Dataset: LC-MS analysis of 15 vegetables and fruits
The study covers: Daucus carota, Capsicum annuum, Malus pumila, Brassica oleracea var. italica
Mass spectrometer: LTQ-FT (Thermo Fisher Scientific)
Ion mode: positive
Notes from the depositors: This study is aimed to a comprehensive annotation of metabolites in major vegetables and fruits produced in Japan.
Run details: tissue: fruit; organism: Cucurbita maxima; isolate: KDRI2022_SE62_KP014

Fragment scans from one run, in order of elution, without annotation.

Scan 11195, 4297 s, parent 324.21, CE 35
strong (>30%): 268.10
weak (<5%): 212.09 306.09

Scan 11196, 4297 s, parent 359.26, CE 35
strong (>30%): 341.15
medium (5-30%): 228.36 251.27 265.16 277.53 323.30 349.85
weak (<5%): 108.96 146.96 156.72 161.12 185.03 197.05 221.20 231.12 247.05 253.26 257.12 271.15 273.13 278.29 314.72

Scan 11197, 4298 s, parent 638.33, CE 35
strong (>30%): 554.28 602.22 620.25
medium (5-30%): 536.40 584.23
weak (<5%): 188.24 206.05 286.17 313.07 335.37 430.27 439.46 458.47 524.02 542.27 545.32 552.41 566.40 621.38

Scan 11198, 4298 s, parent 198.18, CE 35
strong (>30%): 68.93 80.96 82.84 92.96 94.91 96.91 99.96 106.95 110.94 114.01 121.02 128.03 179.99
medium (5-30%): 66.90 71.88 78.94 84.89 125.05 135.00 142.08 156.07 163.09

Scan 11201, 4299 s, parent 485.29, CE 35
strong (>30%): 467.22
medium (5-30%): 225.00 228.36 247.21 251.40 266.23 275.85 309.36 313.22 327.20 331.51 337.16 348.31 365.16 379.27 393.52 397.19 411.00 425.13 442.71 449.31 455.81

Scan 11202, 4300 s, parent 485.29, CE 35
strong (>30%): 373.80 468.37 469.16
medium (5-30%): 249.33 279.15 314.34 347.21 366.11 377.47 380.19 398.45 404.77 420.63 422.54 425.50 426.36 436.98 445.57 462.51 467.70 476.51 477.14

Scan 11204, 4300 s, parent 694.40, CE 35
strong (>30%): 353.13 497.23 659.24
medium (5-30%): 243.23 335.33 365.28 399.57 428.28 434.88 443.26 514.33 515.03 579.09 620.28 631.28 635.92 663.14 676.11 677.20
weak (<5%): 453.06 502.41 660.19

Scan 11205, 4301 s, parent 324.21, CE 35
strong (>30%): 268.12
weak (<5%): 212.06 306.18

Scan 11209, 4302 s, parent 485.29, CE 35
strong (>30%): 411.25 467.15 468.42
medium (5-30%): 181.51 203.01 213.99 232.06 237.27 269.25 277.19 303.23 339.15 366.27 367.13 377.02 401.36 407.15 425.61 435.21 444.05 449.10 457.78

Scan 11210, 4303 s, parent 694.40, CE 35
strong (>30%): 261.11 353.24 497.31 659.11 676.11
medium (5-30%): 243.14 319.12 335.36 419.33 514.15 515.16 584.67 598.80 647.83 656.36 662.78 676.84
weak (<5%): 219.17 322.95 411.46 657.95 663.47

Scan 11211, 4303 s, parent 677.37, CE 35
strong (>30%): 325.00 327.11 355.26 375.41 381.52 405.47 437.17 497.32 515.66 535.39 549.31 589.54 594.01 618.81 623.58 641.11 659.21
medium (5-30%): 277.30 342.34 403.75 547.24 659.83

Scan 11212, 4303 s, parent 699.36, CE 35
strong (>30%): 365.13 537.30
medium (5-30%): 347.18 421.19 538.32
weak (<5%): 203.06 275.11 305.12 348.19 366.01 643.27 681.28

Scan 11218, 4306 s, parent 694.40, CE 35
strong (>30%): 353.17 497.28 659.13
medium (5-30%): 243.26 261.23 335.20 343.84 514.27 515.06 676.20 676.86
weak (<5%): 233.36 277.09 292.32 317.24 479.33 508.76 529.25 545.30 563.54 566.92 663.17

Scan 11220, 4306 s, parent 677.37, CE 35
strong (>30%): 441.33 493.68 504.37 659.31
medium (5-30%): 222.33 273.16 281.14 455.24 463.32 471.62 476.41 485.34 492.90 497.59 574.35 604.58 618.01 619.38 634.73 641.17 646.84 660.30

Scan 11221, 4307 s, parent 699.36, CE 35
strong (>30%): 537.31
medium (5-30%): 347.13 365.11 421.15 538.34
weak (<5%): 245.01 259.06 275.09 305.16 348.22 366.12 422.14 681.24

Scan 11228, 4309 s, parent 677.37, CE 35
strong (>30%): 224.74 255.05 261.09 324.43 335.25 353.07 358.22 432.33 491.51 497.16 559.43 595.98 607.71 617.24 621.13 623.21 634.26 635.36 647.49 659.42 660.28
medium (5-30%): 568.11

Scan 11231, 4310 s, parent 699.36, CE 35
strong (>30%): 365.12 537.31
medium (5-30%): 347.06 421.14 538.31
weak (<5%): 245.12 259.05 275.07 305.14 348.14 366.11 422.14 643.41

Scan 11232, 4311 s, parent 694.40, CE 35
strong (>30%): 262.31 354.21 497.28 498.36 660.33 677.86
medium (5-30%): 244.28 335.19 336.22 353.09 358.17 383.51 445.03 515.54 548.10 560.23 601.37 621.31 638.68 663.41 664.44 677.22

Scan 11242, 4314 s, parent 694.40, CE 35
strong (>30%): 353.30 354.35 498.36 515.81 660.23 677.46
medium (5-30%): 220.34 223.43 261.23 262.77 269.20 335.36 336.40 359.13 451.44 480.42 497.25 515.03 530.43 607.59 610.37 653.11

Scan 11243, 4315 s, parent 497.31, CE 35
strong (>30%): 335.23 443.29 479.19
medium (5-30%): 172.98 183.01 187.01 199.06 243.07 261.19 271.23 303.33 315.29 317.20 333.16 351.28 363.23 369.32 377.25 387.30 405.26 425.32 461.31

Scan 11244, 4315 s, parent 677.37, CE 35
strong (>30%): 329.53 353.96 403.22 443.17 591.14 619.16 621.06 622.38 651.25 660.70
medium (5-30%): 331.00 516.33 544.11

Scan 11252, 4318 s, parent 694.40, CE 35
strong (>30%): 353.30 354.28 498.36 660.29 677.62
medium (5-30%): 243.22 244.12 261.22 335.14 336.20 343.06 444.30 466.38 480.51 497.30 514.62 638.90 663.25 676.52 678.24
weak (<5%): 556.28 633.01

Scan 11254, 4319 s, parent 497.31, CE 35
strong (>30%): 335.26 443.25 461.22 479.29
medium (5-30%): 159.10 173.03 187.11 201.10 243.19 261.12 273.24 303.15 315.34 327.26 333.29 341.27 351.24 369.26 387.28 389.44 405.17 425.28

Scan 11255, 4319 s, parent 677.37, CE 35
strong (>30%): 459.95 515.14 660.36
medium (5-30%): 261.19 311.21 330.13 353.23 390.98 489.27 516.22 553.49 578.15 580.40 622.11 633.92 634.95 637.48

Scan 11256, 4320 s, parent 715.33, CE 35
strong (>30%): 245.37 253.28 324.14 357.03 363.18 455.13 493.19 553.53 581.44 584.23 627.70 639.86 697.38 698.41 704.70
medium (5-30%): 235.40 321.01 425.30 504.35 678.65 685.43 696.52

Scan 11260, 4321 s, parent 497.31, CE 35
strong (>30%): 335.24 443.34 461.35 479.31
medium (5-30%): 173.14 183.03 186.91 243.09 259.24 261.20 273.19 281.28 299.27 303.34 315.40 317.32 333.30 341.35 351.25 369.19 387.27 405.27

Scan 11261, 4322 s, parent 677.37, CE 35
strong (>30%): 237.15 244.28 262.39 368.38 382.24 396.43 411.29 412.63 455.02 516.40 545.78 555.32 563.01 604.27 632.59 642.05 642.76 660.13
medium (5-30%): 335.38 619.21 620.02

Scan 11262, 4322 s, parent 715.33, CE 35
strong (>30%): 293.16 381.14 387.95 455.09 553.11 624.78 663.88 679.07 697.38 698.46
medium (5-30%): 255.26 261.21 320.82 419.38 525.37 540.96 541.80 568.24 602.20 611.15 635.01 669.19

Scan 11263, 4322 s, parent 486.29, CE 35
strong (>30%): 266.13 298.80 310.05 313.78 314.40 330.83 367.85 404.14 427.34 437.31 444.09 468.27
medium (5-30%): 217.06 240.80 281.01 337.10 359.16 440.18 445.74 449.72 450.61 469.23

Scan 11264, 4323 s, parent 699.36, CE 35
strong (>30%): 365.11 537.35 538.35
medium (5-30%): 347.17 421.12 539.38
weak (<5%): 245.21 259.06 275.14 305.03 329.24 348.21 366.18 367.16 422.27 591.95
